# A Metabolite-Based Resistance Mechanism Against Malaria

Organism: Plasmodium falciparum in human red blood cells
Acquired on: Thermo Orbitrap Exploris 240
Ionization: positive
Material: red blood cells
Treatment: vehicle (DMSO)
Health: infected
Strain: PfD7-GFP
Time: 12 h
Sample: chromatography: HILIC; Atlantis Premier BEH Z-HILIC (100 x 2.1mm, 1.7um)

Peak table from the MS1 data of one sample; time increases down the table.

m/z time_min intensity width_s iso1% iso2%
813.162 17.28 2.2e5 33 - -
760.249 17.28 1.9e5 11 - -
888.880 17.28 1.8e5 19 - -
896.348 17.28 1.8e5 17 - -
758.149 17.28 1.8e5 13 - -
843.165 17.28 1.8e5 11 - -
779.791 17.28 1.7e5 17 - -
760.398 17.28 1.2e5 7 - -
798.210 17.29 5.4e5 9 - -
889.822 17.29 5.3e5 6 - -
797.947 17.29 4.1e5 28 - -
844.884 17.29 4.0e5 8 - -
723.192 17.29 3.5e5 4 - -
800.050 17.29 3.4e5 27 - -
893.819 17.29 2.9e5 9 - -
793.944 17.29 2.7e5 9 - -
813.215 17.29 2.6e5 13 - -
839.222 17.29 2.5e5 31 105 -
885.465 17.29 2.5e5 21 - -
894.641 17.29 2.4e5 22 - -
88.574 17.29 2.2e5 39 - -
894.407 17.29 2.1e5 18 - -
88.562 17.29 2.0e5 41 - -
190.979 17.29 2.0e5 52 - -
847.219 17.29 1.9e5 8 - -
757.850 17.29 1.8e5 8 - -
888.704 17.29 1.5e5 5 - -
844.829 17.31 4.2e5 21 - -
846.718 17.31 3.8e5 11 - -
846.663 17.31 3.7e5 13 - -
894.524 17.31 3.4e5 21 - -
800.208 17.31 3.3e5 15 - -
889.527 17.31 3.1e5 19 - -
838.497 17.31 3.1e5 12 - -
800.629 17.31 2.9e5 9 - -
837.885 17.31 2.4e5 5 - -
894.582 17.31 2.4e5 14 - -
888.822 17.31 2.3e5 6 - -
93.494 17.31 2.1e5 41 - -
858.449 17.31 2.0e5 18 - -
842.943 17.31 1.9e5 8 - -
799.786 17.31 1.9e5 6 - -
93.464 17.31 1.9e5 40 - -
723.430 17.31 1.7e5 17 - -
98.968 17.31 1.4e5 19 - -
894.172 17.32 3.6e5 11 - -
837.219 17.32 3.2e5 8 - -
844.055 17.32 3.0e5 5 - -
795.156 17.32 2.9e5 3 - -
890.117 17.32 2.9e5 19 - -
887.997 17.32 2.8e5 16 - -
798.684 17.32 2.7e5 13 - -
887.937 17.32 2.5e5 15 - -
845.220 17.32 2.4e5 17 - -
857.668 17.32 2.1e5 31 100 -
837.827 17.32 1.9e5 9 - -
837.440 17.32 1.9e5 9 - -
845.108 17.32 1.9e5 8 - -
795.312 17.32 1.7e5 7 - -
760.497 17.32 1.7e5 6 - -
754.999 17.32 1.6e5 10 - -
688.638 17.32 1.3e5 8 - -
93.457 17.32 1.2e5 19 - -
836.164 17.32 1.2e5 11 - -
891.587 17.34 2.9e5 29 - -
888.938 17.34 2.5e5 28 - -
758.601 17.34 2.2e5 8 - -
805.846 17.34 2.1e5 16 - -
802.154 17.34 1.9e5 9 - -
842.887 17.34 1.7e5 6 116 -
846.608 17.34 1.7e5 10 - -
799.839 17.34 1.6e5 9 - -
800.576 17.34 1.4e5 15 - -
896.467 17.34 1.4e5 8 - -
892.529 17.34 1.3e5 12 - -
805.421 17.34 1.1e5 12 - -
894.112 17.35 2.8e5 17 - -
795.471 17.35 2.3e5 8 - -
858.225 17.35 2.1e5 6 - -
723.288 17.35 2.0e5 5 - -
793.996 17.35 2.0e5 8 - -
837.165 17.35 1.3e5 6 - -
889.881 17.37 5.7e5 22 - -
796.368 17.37 2.4e5 7 - -
841.943 17.37 1.9e5 8 - -
896.645 17.37 1.7e5 4 - -
805.582 17.37 1.6e5 8 - -
756.402 17.37 1.4e5 6 - -
210.110 17.37 8.1e4 8 - -
887.290 17.38 3.1e5 5 - -
796.000 17.38 2.7e5 7 - -
802.522 17.38 1.9e5 7 - -
793.102 17.38 1.8e5 10 63 -
721.096 17.40 3.0e5 11 - -
846.830 17.40 2.7e5 25 - -
889.057 17.40 2.4e5 7 - -
721.526 17.40 2.3e5 9 - -
887.466 17.40 1.4e5 7 - -
896.113 17.40 1.2e5 7 - -
804.524 17.40 1.1e5 7 - -
